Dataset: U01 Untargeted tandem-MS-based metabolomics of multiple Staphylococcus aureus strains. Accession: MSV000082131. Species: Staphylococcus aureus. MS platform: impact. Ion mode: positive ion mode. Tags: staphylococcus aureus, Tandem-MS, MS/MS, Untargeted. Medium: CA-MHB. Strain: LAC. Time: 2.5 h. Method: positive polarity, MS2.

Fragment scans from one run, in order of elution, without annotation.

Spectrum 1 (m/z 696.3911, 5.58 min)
120.0805:9 155.1176:8 183.1132:8 195.1129:8 197.1280:7 200.1398:48 217.1332:9 228.1348:10 245.1132:100 246.1178:13 308.1957:8 342.1813:20 409.2438:8 427.2706:12 455.2654:20 472.2910:7 486.2702:8 537.3057:8 583.3235:32 584.3281:12 620.3392:8 638.3518:18

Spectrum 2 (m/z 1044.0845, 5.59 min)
245.1131:100 246.1165:12 308.1961:4 342.1812:7 355.1615:6 356.1471:3 373.1701:6 455.2643:9 472.2929:4 486.2648:3 555.3304:4 583.3231:33 584.3260:12 638.3489:6 682.3895:4 827.4289:41 828.4331:20 829.4342:5 865.4766:5 926.4973:4 1032.6101:7 1033.6158:6

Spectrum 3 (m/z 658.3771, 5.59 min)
120.0818:15 169.1331:10 183.1505:9 195.1113:9 197.1281:12 211.1450:15 217.1315:14 242.1497:10 245.1128:100 246.1234:14 342.1826:41 343.1805:11 344.1861:10 358.2085:8 409.2446:10 427.2696:18 455.2650:28 456.2633:10 472.2889:10 583.3211:50 584.3301:13 638.3503:12

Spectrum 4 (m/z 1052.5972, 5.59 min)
200.1407:9 228.1350:6 245.1127:100 246.1159:11 308.1961:5 342.1838:6 355.1616:7 356.1469:4 373.1710:6 455.2636:6 583.3242:27 584.3260:7 638.3513:7 818.9508:5 827.4295:39 828.4321:17 829.4377:5 865.4749:5 941.0100:20 941.5109:20 942.0158:9 1032.6049:6

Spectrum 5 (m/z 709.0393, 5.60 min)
126.0534:8 141.1002:8 155.1178:13 183.1147:9 183.1497:24 200.1392:100 201.1440:8 211.1422:12 215.1380:7 228.1338:17 229.1539:12 230.1132:8 245.1137:24 312.1937:8 344.1777:7 409.2395:7 632.9965:52 633.3334:49 633.6650:30 634.0035:9 635.0047:7 638.3499:7

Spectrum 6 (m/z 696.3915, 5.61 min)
120.0797:8 155.1176:6 183.1113:6 195.1126:8 200.1394:47 201.1409:6 217.1335:9 228.1344:13 245.1134:100 246.1167:12 308.1944:7 342.1799:27 358.2143:6 409.2445:7 427.2710:8 455.2640:19 472.2936:9 537.3024:8 583.3228:29 584.3270:11 620.3385:7 638.3496:16

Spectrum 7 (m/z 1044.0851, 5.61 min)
245.1132:100 246.1156:13 342.1833:7 355.1606:7 356.1480:4 373.1720:7 455.2642:8 472.2906:5 486.2670:3 555.3281:3 583.3231:33 584.3254:12 638.3488:6 682.3911:3 827.4281:40 828.4335:19 829.4366:5 865.4738:5 866.4774:3 926.4964:3 1032.6118:8 1033.6144:5

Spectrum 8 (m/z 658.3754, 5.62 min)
120.0802:17 183.1502:13 188.0715:9 195.1140:9 197.1268:11 211.1464:8 217.1344:18 227.1041:8 245.1139:100 246.1159:13 261.1639:7 308.1936:7 342.1800:25 358.2157:7 427.2746:9 455.2640:31 472.2913:11 486.2675:9 555.3306:8 583.3257:30 584.3276:14 620.3450:9

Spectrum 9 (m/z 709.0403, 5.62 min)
86.0956:11 126.0550:10 141.1021:9 155.1174:27 183.1123:21 183.1489:39 197.1278:9 200.1381:100 201.1414:11 211.1443:18 215.1430:13 228.1364:14 229.1541:24 230.1171:9 245.1144:32 409.2538:9 425.2061:9 454.2264:9 632.9919:34 633.3292:41 633.6650:50 638.3571:10

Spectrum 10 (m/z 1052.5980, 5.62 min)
200.1406:10 228.1362:7 245.1138:100 246.1166:9 308.1972:6 355.1610:10 373.1726:6 455.2651:9 472.2873:5 583.3265:32 584.3283:9 638.3523:7 682.3937:4 827.4323:41 828.4333:22 829.4366:5 849.4116:5 865.4835:6 941.0123:20 941.5169:16 942.0208:7 1032.6094:8

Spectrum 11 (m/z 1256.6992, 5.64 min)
245.1130:80 246.1161:11 340.1603:7 342.1808:6 355.1605:8 373.1711:10 453.2425:10 455.2634:11 583.3223:47 584.3247:19 635.3530:10 636.3430:6 638.3488:6 653.3600:42 654.3644:16 682.3938:8 827.4285:100 828.4303:47 829.4299:11 926.4926:10 1032.6049:11 1033.6155:6

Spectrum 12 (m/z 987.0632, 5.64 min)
148.0605:3 229.1536:3 245.1128:100 246.1173:10 314.1846:5 342.1812:8 343.1837:3 344.1832:3 355.1616:6 373.1718:4 409.2438:3 455.2620:10 472.2938:4 555.3254:3 583.3242:32 584.3297:10 638.3459:4 682.3893:4 751.4329:6 827.4319:26 828.4265:9 829.4323:3

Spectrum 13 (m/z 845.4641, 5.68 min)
197.1278:6 226.1204:15 229.1546:13 245.1137:100 246.1161:10 296.1946:8 340.1617:17 342.1786:9 344.1830:7 425.2486:6 453.2437:12 455.2669:11 472.2899:7 555.3280:6 583.3229:30 584.3243:11 638.3456:13 653.3604:15 654.3621:6 827.4261:9 828.4351:7 843.4000:89

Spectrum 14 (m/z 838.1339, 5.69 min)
197.1269:5 226.1194:10 245.1133:100 246.1158:12 296.1963:7 340.1617:19 342.1815:12 427.2676:6 453.2446:17 455.2648:14 472.2911:6 537.3017:5 583.3225:32 584.3278:13 635.3524:5 638.3491:11 653.3638:17 654.3609:6 821.4201:17 822.4191:6 827.4315:15 828.4349:7

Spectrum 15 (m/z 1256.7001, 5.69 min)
245.1129:95 246.1173:9 340.1619:11 342.1815:10 355.1599:9 373.1712:14 453.2436:14 455.2654:13 583.3235:56 584.3286:21 635.3549:10 636.3373:9 638.3505:9 653.3598:47 654.3649:15 682.3906:8 827.4288:100 828.4301:46 829.4361:13 926.5007:10 1032.6073:13 1033.6223:7

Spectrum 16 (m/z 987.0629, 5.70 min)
148.0579:5 211.1425:4 215.1387:4 227.1026:4 245.1134:100 246.1154:15 342.1825:8 355.1646:4 373.1692:5 455.2663:8 472.2959:5 583.3221:32 584.3246:11 638.3524:6 650.3851:4 682.3950:4 751.4348:5 752.4326:4 827.4247:18 828.4292:11 984.4860:7 985.4819:4

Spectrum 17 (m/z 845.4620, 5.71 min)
197.1272:7 226.1196:8 229.1564:15 230.1127:7 245.1142:95 246.1173:9 340.1612:15 342.1793:13 427.2700:6 453.2502:17 455.2667:10 583.3245:35 584.3297:7 585.3324:7 635.3497:8 638.3480:13 653.3597:18 749.4299:7 749.9337:8 827.4337:17 828.4280:10 843.4022:100

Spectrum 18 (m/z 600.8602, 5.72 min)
110.0699:11 127.0913:15 155.0811:42 156.0840:8 183.1479:22 211.1413:11 217.1348:14 223.1505:11 229.1537:100 230.1578:10 235.1429:8 245.1299:8 251.1515:23 279.1475:14 284.1399:11 337.2113:8 342.1918:9 348.2041:13 365.2190:10 371.2101:9 392.2101:9 461.2906:10

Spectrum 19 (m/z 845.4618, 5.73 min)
120.0804:9 217.1323:12 226.1157:9 229.1537:25 245.1120:100 246.1171:9 296.1974:9 340.1617:15 342.1858:10 344.1813:23 409.2460:8 453.2457:11 455.2631:12 583.3224:42 584.3274:9 638.3545:10 639.3423:8 653.3599:13 749.4276:16 749.9303:10 827.4419:14 843.4026:90

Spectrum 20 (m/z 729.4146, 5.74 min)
169.1329:16 183.1129:16 199.1079:33 200.1397:95 211.1435:19 217.1323:17 227.1024:55 228.1325:31 229.1194:20 245.1258:22 308.1994:16 342.1820:37 344.1812:100 345.1838:20 427.2699:15 455.2633:37 472.2899:19 486.2745:15 583.3229:81 584.3282:30 620.3369:20 638.3472:25

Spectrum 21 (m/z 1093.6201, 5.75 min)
199.1073:7 227.1032:19 229.1193:6 247.1299:4 308.1984:4 326.1711:3 342.1829:4 344.1814:100 345.1838:18 454.2303:5 455.2639:8 472.2384:8 583.3243:23 584.3293:9 638.3472:6 865.4777:6 926.4969:45 927.5001:27 928.5003:7 1025.5671:5 1032.6124:7 1033.6154:4

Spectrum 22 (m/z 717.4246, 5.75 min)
195.1115:12 197.1291:21 199.1075:42 211.1433:19 215.1415:13 227.1033:73 229.1180:28 229.1558:15 245.1331:16 310.2159:26 326.1692:15 342.1806:22 344.1801:100 345.1832:29 365.2144:11 409.2810:43 410.2847:15 427.2778:14 455.2595:21 508.3424:20 583.3242:38 584.3248:25

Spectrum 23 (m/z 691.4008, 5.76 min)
120.0814:28 183.1496:22 195.1122:22 199.1075:49 211.1425:24 227.1035:100 229.1187:35 229.1540:20 245.1205:26 308.1966:19 342.1824:45 344.1815:98 358.2123:22 409.2424:26 415.7389:19 455.2644:51 472.2899:27 537.2993:22 583.3201:95 584.3314:40 620.3348:24 689.3445:20

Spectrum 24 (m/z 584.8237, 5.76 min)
120.0794:19 155.0809:22 183.1484:35 204.1376:16 213.0851:20 217.1329:31 227.0975:17 229.1584:17 230.1128:100 245.1271:26 252.1329:29 303.2091:60 304.2174:22 325.1889:18 331.2006:53 332.1996:15 337.2212:26 342.1842:20 399.2006:21 428.2568:17 558.0148:18 583.3188:23

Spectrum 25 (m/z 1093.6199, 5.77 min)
199.1075:6 227.1028:23 229.1183:5 247.1284:4 326.1719:4 342.1803:5 344.1814:100 345.1845:19 454.2264:4 455.2632:7 472.2401:8 472.2898:4 583.3235:25 584.3262:9 638.3489:6 865.4774:6 926.4971:47 927.5013:27 928.5025:8 1025.5642:4 1032.6091:8 1033.6127:5

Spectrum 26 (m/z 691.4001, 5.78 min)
120.0803:28 183.1489:30 199.1075:38 211.1428:30 217.1329:22 227.1028:75 229.1179:23 229.1537:20 245.1255:32 308.1985:16 342.1808:45 344.1813:77 345.1782:16 424.7419:16 427.2709:24 455.2641:38 456.2620:18 472.2914:22 486.2740:18 583.3213:100 584.3228:28 638.3499:30

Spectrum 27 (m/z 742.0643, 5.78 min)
141.1024:8 155.1169:18 183.1114:16 183.1483:18 195.1147:6 200.1391:100 201.1411:9 211.1407:9 227.1041:6 228.1331:15 229.1531:6 245.1177:8 344.1824:15 474.7411:9 583.3210:8 584.3260:6 633.6688:7 638.3531:9 666.0181:44 666.3567:41 666.6848:37 667.0218:14

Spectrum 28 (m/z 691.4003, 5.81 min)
120.0796:26 169.1350:24 183.1489:32 195.1098:18 199.1070:55 211.1447:33 217.1334:21 227.1023:64 229.1186:26 245.1287:44 308.1967:28 342.1805:50 344.1801:85 345.1870:16 427.2705:19 455.2645:43 456.2669:17 472.2896:26 486.2676:16 583.3233:100 584.3254:41 638.3555:16

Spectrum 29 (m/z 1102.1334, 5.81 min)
199.1067:6 200.1387:8 227.1030:20 245.1137:6 308.1980:7 342.1804:5 344.1813:100 345.1847:17 454.2292:6 455.2642:7 472.2393:9 583.3242:24 584.3267:8 865.4761:6 926.4968:50 927.4995:26 928.5018:9 948.4850:5 990.5444:19 991.0472:18 991.5450:8 1032.6057:7

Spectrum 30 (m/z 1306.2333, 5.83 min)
227.1026:17 340.1605:8 342.1812:6 344.1814:100 345.1847:15 453.2450:11 454.2342:7 455.2640:9 472.2396:15 583.3242:37 584.3260:14 585.3237:6 635.3508:9 636.3453:6 653.3610:38 654.3642:13 926.4982:87 927.5020:43 928.5031:13 1025.5642:9 1032.6108:12 1033.6123:7

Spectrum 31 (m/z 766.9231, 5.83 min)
169.1325:36 199.1082:22 217.1351:15 227.1024:44 229.1176:15 229.1552:16 245.1193:13 310.1410:33 342.1795:19 344.1807:82 381.2129:44 382.2164:12 409.2080:100 410.2093:15 455.2643:22 472.2899:13 480.2843:25 508.2762:67 509.2792:26 555.3300:13 583.3228:69 584.3217:25

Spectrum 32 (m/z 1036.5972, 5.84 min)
199.1077:8 227.1021:21 229.1181:5 247.1302:5 326.1711:4 342.1823:5 344.1811:100 345.1844:16 454.2317:5 455.2649:7 472.2407:6 472.2903:4 555.3282:4 583.3232:24 584.3273:10 585.3246:4 751.4319:6 752.4433:3 926.4954:26 927.5004:17 928.5037:5 1025.5604:3

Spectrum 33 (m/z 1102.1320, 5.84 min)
199.1090:5 200.1398:6 227.1029:18 229.1188:5 245.1161:6 247.1285:5 342.1819:5 344.1812:100 345.1854:16 454.2279:5 455.2631:5 472.2411:11 583.3246:21 584.3255:9 638.3550:6 926.4993:37 927.4966:18 928.5043:6 990.5460:16 991.0467:14 991.5455:9 1032.6067:7

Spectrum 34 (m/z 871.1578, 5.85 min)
197.1277:9 199.1073:14 226.1177:17 227.1023:40 229.1175:11 296.1972:15 340.1610:23 342.1805:16 344.1813:100 345.1840:20 427.2690:8 453.2460:28 454.2360:9 455.2655:24 472.2914:11 537.3018:9 583.3234:50 584.3262:18 635.3498:10 638.3511:16 653.3622:26 654.3632:11

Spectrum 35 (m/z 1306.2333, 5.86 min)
199.1077:6 227.1028:22 229.1170:10 340.1613:9 344.1820:100 345.1814:17 453.2473:8 454.2325:7 455.2674:8 472.2396:14 583.3256:37 584.3257:12 636.3398:8 638.3461:12 653.3604:40 654.3599:15 926.4991:99 927.5012:52 928.5054:16 1025.5682:13 1032.6093:10 1033.6169:7

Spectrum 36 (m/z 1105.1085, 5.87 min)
199.1059:9 227.1032:27 229.1210:9 229.1560:8 344.1818:100 345.1826:29 346.1842:9 454.2279:7 455.2668:13 472.2415:7 583.3252:27 926.4979:40 927.4969:22 990.5469:19 991.0491:23 991.5452:16 1083.5604:8 1084.5586:31 1085.5576:22 1086.5585:7 1102.5938:10 1105.1125:18

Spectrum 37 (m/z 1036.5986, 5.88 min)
199.1081:8 227.1027:27 229.1175:9 229.1543:5 245.1130:6 326.1721:3 342.1817:10 344.1803:100 345.1837:16 360.1956:4 454.2255:3 455.2637:5 472.2400:6 472.2859:5 583.3216:22 584.3279:10 585.3245:4 638.3513:6 751.4343:4 926.4958:25 927.4935:16 928.4986:5

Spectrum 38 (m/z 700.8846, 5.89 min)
86.0989:14 127.0862:13 155.0803:20 183.1505:38 195.1130:14 211.1413:30 212.1433:13 227.0999:21 229.1551:100 230.1552:15 245.1275:26 263.1392:13 286.1746:19 302.1497:14 342.1796:25 344.1803:31 365.2173:13 383.2290:45 384.2358:18 455.2654:15 473.2697:13 583.3294:18

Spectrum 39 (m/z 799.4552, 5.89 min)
155.0810:18 183.1495:19 199.1075:35 211.1435:35 227.1031:41 229.1213:25 229.1547:49 245.1141:35 247.1239:20 263.1387:63 310.2115:45 342.1840:17 344.1806:94 345.1865:15 360.1908:100 361.1940:20 409.2415:18 409.2790:23 455.2614:29 583.3247:59 584.3235:26 638.3541:19

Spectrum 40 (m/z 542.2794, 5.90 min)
116.0726:26 120.0822:25 136.0748:73 155.0808:100 167.0825:24 183.1480:63 187.1082:32 213.0874:99 217.1334:54 229.1535:45 245.1273:35 252.1357:26 261.1218:32 284.1604:37 312.1545:37 337.2239:55 365.2188:29 367.1622:20 399.2048:24 447.2167:24 466.2264:27 475.2171:46

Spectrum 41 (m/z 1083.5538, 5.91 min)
215.1424:4 227.1004:4 229.1560:4 245.1137:8 337.2230:8 344.1819:13 365.2206:14 455.2605:3 473.2673:3 475.2126:7 577.3040:8 583.3192:6 609.3413:8 719.3394:9 839.4322:9 840.4440:4 926.4972:7 1032.6100:4 1055.5547:7 1056.5718:7 1081.6165:4 1083.5527:100

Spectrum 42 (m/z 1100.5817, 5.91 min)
227.1012:5 229.1552:5 245.1153:6 337.2239:6 344.1804:41 345.1819:5 365.2181:14 583.3233:11 584.3304:5 594.3227:6 609.3360:9 638.3533:5 719.3351:5 839.4257:6 926.5015:10 927.4945:6 1055.5544:5 1056.5575:5 1083.5516:100 1084.5549:56 1085.5640:19 1086.5786:5

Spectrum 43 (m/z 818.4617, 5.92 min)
183.1491:17 199.1066:21 211.1439:19 217.1331:8 227.1019:48 229.1192:15 229.1560:27 245.1138:11 247.1270:8 310.2122:17 342.1861:18 344.1819:100 345.1838:21 409.2784:9 455.2646:16 472.2951:11 583.3254:44 584.3277:11 611.3541:15 612.3511:9 710.4235:27 711.4246:14

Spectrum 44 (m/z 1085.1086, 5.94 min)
227.1039:20 337.2221:18 344.1821:77 345.1852:12 365.2180:19 454.2267:8 455.2596:8 577.3010:14 583.3253:40 584.3281:13 609.3375:15 610.3470:9 638.3506:21 639.3523:10 839.4307:13 848.4553:11 926.4985:34 927.5008:22 1032.6118:26 1033.6128:12 1055.5490:8 1083.5520:100

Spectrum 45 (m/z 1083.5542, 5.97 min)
227.1015:14 229.1559:9 337.2223:11 342.1832:9 344.1810:47 345.1804:12 365.2155:22 455.2665:8 475.2238:10 577.2991:8 583.3268:15 609.3326:11 610.3412:8 638.3543:13 676.3527:10 719.3427:12 839.4258:9 840.4430:9 926.4922:22 1033.6234:7 1055.5475:13 1083.5503:100

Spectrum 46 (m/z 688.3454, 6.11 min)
116.0689:13 183.1487:54 184.1500:7 211.1443:62 212.1488:6 229.1532:11 250.0620:9 268.0715:29 269.0747:6 274.2716:3 326.2045:21 327.2106:6 335.1507:100 336.1531:22 353.2311:3 363.1452:59 364.1485:13 365.1547:3 437.1877:5 460.1984:18 461.1975:4 573.2831:4

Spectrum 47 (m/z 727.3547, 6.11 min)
116.0692:8 183.1481:53 211.1450:51 212.1460:7 229.1570:8 266.1264:10 279.0936:4 289.0710:7 307.0843:6 312.1337:16 313.1437:5 326.2033:20 327.2139:5 374.0617:4 374.1608:100 375.1636:21 402.1562:55 403.1575:11 437.1946:39 438.2011:19 439.1963:4 499.2147:11

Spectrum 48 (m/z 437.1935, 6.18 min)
84.0823:2 105.0371:2 119.0872:3 135.0430:2 137.1307:2 147.1191:2 148.0410:1 150.0513:2 176.1223:2 187.1451:2 188.1115:1 197.0806:2 205.1929:4 248.0964:2 259.0771:1 303.1196:10 304.1223:3 355.3199:2 363.0460:1 437.1933:100

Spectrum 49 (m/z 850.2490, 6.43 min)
221.0859:8 223.0648:28 224.0630:10 225.0410:16 267.0042:12 281.0473:13 285.0081:12 297.0845:7 299.0631:42 301.0633:16 341.0144:10 355.0702:100 356.0706:36 357.0676:19 359.0267:29 371.0986:35 372.0972:11 415.0301:7 429.0893:40 445.1261:18 447.1143:7 503.0991:7

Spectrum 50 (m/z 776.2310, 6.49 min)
167.0529:7 223.0621:33 224.0643:7 225.0440:9 267.0010:10 281.0527:19 285.0093:26 299.0634:43 300.0594:6 341.0192:20 355.0695:100 356.0722:31 357.0696:12 359.0290:42 360.0262:10 371.1006:37 372.0983:9 373.0853:11 415.0396:6 429.0877:29 430.0913:11 445.1173:10

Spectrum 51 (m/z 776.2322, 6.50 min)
167.0573:8 207.0331:7 223.0644:30 225.0450:11 266.9977:12 281.0541:13 285.0096:15 297.0820:13 299.0618:44 300.0633:6 341.0186:20 355.0697:100 356.0698:31 357.0685:20 359.0274:30 360.0312:10 371.1048:31 372.1064:10 373.0863:8 429.0907:17 430.0932:6 445.1186:8

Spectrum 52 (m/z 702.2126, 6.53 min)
167.0550:20 223.0654:30 225.0446:14 266.9974:15 281.0527:16 285.0089:21 297.0815:9 299.0602:46 300.0622:14 341.0168:25 355.0711:100 356.0715:30 357.0662:15 359.0305:41 360.0308:14 361.0298:9 371.1018:27 372.1043:9 373.0848:8 429.0889:19 445.1207:10 446.1191:8

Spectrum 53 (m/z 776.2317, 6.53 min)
167.0565:7 223.0648:28 225.0450:14 266.9962:8 281.0494:18 285.0113:26 297.0828:7 299.0629:37 300.0638:9 341.0149:13 342.0220:7 355.0710:100 356.0713:40 357.0699:16 359.0298:36 360.0247:9 371.0993:37 372.1001:8 373.0914:7 429.0889:26 430.0883:13 445.1151:7

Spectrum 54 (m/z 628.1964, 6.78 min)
167.0548:9 207.0357:7 223.0627:57 224.0647:18 225.0424:20 266.9983:16 281.0522:12 285.0099:16 286.0110:9 299.0617:34 300.0617:8 301.0555:10 341.0258:10 342.0186:7 355.0700:100 356.0683:36 357.0670:17 359.0264:23 371.1009:27 372.1044:9 429.0871:12 430.0841:7

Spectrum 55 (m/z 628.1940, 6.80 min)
149.0445:7 167.0551:9 207.0314:7 223.0641:55 224.0654:8 225.0439:32 266.9992:21 281.0504:21 285.0100:47 286.0083:9 297.0826:8 299.0619:46 300.0627:11 301.0612:7 341.0197:13 355.0697:100 356.0694:35 357.0684:17 359.0278:22 360.0300:8 371.1005:15 429.0858:7

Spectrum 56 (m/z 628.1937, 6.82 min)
149.0429:8 167.0577:10 223.0612:51 224.0645:8 225.0427:28 266.9997:10 267.9994:6 281.0499:24 285.0085:34 286.0122:9 287.0052:7 297.0798:8 299.0627:49 300.0620:12 341.0184:12 355.0691:100 356.0713:23 357.0666:14 359.0283:21 360.0255:7 371.1006:16 429.0903:10

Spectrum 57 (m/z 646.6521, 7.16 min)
90.9738:9 95.9672:9 100.0739:8 101.0699:7 120.0783:13 129.1033:7 138.1296:7 193.2185:8 266.8958:8 294.1266:9 297.1642:8 372.0359:8 400.0448:7 425.9830:7 429.2272:10 449.7498:7 519.2683:6 558.7943:6 607.8298:12 640.7969:8 644.0071:100 645.0414:14

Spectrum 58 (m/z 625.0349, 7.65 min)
289.9434:1 331.9553:2 351.9616:2 393.9715:3 413.9788:2 415.9759:2 455.9889:2 475.9947:3 477.9910:4 478.9973:1 540.0055:13 541.0081:3 558.0161:4 622.0289:100 623.0316:35

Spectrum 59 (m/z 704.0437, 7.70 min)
276.8675:5 474.2659:5 575.5392:4 582.8035:4 602.0284:6 606.8342:4 613.2273:4 622.0601:4 643.9291:5 644.0081:100 645.0065:11 667.6754:6 679.3936:4

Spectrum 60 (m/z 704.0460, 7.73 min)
135.0012:5 177.0740:6 331.0374:6 339.1639:5 377.0486:6 414.1890:6 532.8215:5 533.0118:6 537.9971:6 602.0224:8 622.0137:8 644.0093:100 645.0149:18

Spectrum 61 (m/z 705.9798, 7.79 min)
202.0128:4 277.2362:4 475.8125:4 496.0399:3 602.0226:3 605.2637:4 621.7406:5 622.0312:4 644.0085:100 645.0165:12 705.9832:11

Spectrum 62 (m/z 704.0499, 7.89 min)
334.9036:5 368.8640:5 457.9975:5 475.9123:5 514.9055:5 540.8294:5 602.0261:11 643.9303:6 644.0095:100 644.1534:5 645.0134:21

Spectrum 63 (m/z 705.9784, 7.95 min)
214.9124:5 215.0738:6 353.9713:6 374.7497:5 411.9682:4 454.8809:4 602.0276:14 621.9641:5 622.0278:6 622.9983:4 644.0083:100 645.0157:13 646.0370:4 685.9831:4
